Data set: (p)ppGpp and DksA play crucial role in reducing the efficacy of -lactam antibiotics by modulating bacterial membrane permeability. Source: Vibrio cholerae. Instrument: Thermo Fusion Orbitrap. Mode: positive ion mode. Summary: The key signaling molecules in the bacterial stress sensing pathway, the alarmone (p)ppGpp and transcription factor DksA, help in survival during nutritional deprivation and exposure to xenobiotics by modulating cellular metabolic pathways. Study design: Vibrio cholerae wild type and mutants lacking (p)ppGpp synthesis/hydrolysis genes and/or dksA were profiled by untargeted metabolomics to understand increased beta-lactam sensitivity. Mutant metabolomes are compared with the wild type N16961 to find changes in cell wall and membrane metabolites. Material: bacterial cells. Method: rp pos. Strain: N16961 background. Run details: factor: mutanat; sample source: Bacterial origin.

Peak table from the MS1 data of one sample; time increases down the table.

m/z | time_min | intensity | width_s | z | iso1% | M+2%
221.1173 | 10.03 | 2.9e4 | 11 | - | - | -
157.0836 | 10.03 | 2.6e4 | 71 | - | - | -
479.3944 | 10.03 | 2.1e4 | 7 | - | - | -
523.4205 | 10.03 | 2.1e4 | 7 | - | - | -
688.5371 | 10.03 | 1.7e4 | 7 | - | - | -
272.2041 | 10.03 | 1.6e4 | 37 | - | - | -
297.0825 | 10.03 | 1.5e4 | 36 | - | - | -
312.1967 | 10.03 | 1.5e4 | 39 | - | - | -
267.0327 | 10.03 | 1.4e4 | 101 | - | - | -
595.9199 | 10.03 | 1.3e4 | 21 | - | - | -
307.1907 | 10.03 | 1.2e4 | 66 | - | - | -
313.2374 | 10.03 | 9.4e3 | 14 | - | - | -
285.1851 | 10.03 | 9.2e3 | 18 | - | - | -
722.9896 | 10.06 | 2.3e4 | 44 | - | - | -
673.4808 | 10.06 | 1.4e4 | 55 | - | - | -
571.4292 | 10.06 | 1.3e4 | 9 | - | - | -
425.2873 | 10.06 | 1.2e4 | 7 | - | - | -
775.4206 | 10.06 | 1.2e4 | 59 | - | - | -
386.7258 | 10.06 | 1.1e4 | 34 | - | - | -
802.4392 | 10.06 | 9.6e3 | 32 | - | - | -
233.1538 | 10.09 | 2.5e4 | 14 | - | - | -
275.2008 | 10.09 | 2.1e4 | 34 | - | - | -
424.2459 | 10.09 | 2.1e4 | 11 | - | - | -
573.9066 | 10.09 | 1.9e4 | 14 | - | - | -
339.2506 | 10.09 | 1.6e4 | 11 | - | - | -
710.4976 | 10.09 | 1.4e4 | 39 | - | - | -
576.3843 | 10.09 | 1.2e4 | 11 | - | - | -
272.2584 | 10.09 | 1.1e4 | 11 | - | - | -
277.2152 | 10.09 | 1.1e4 | 11 | - | - | -
321.2062 | 10.09 | 9.2e3 | 20 | - | - | -
148.9758 | 10.09 | 6.9e3 | 21 | - | - | -
242.2478 | 10.12 | 3.0e4 | 9 | - | - | -
237.1851 | 10.12 | 2.7e4 | 9 | - | - | -
269.2114 | 10.12 | 1.9e4 | 62 | - | - | -
693.4699 | 10.12 | 1.6e4 | 44 | 1 | 56 | -
759.4473 | 10.12 | 1.5e4 | 60 | - | - | -
656.4261 | 10.12 | 9.4e3 | 23 | - | - | -
343.1880 | 10.12 | 8.6e3 | 16 | - | - | -
81.0171 | 10.12 | 7.9e3 | 28 | - | - | -
312.2616 | 10.12 | 7.9e3 | 18 | - | - | -
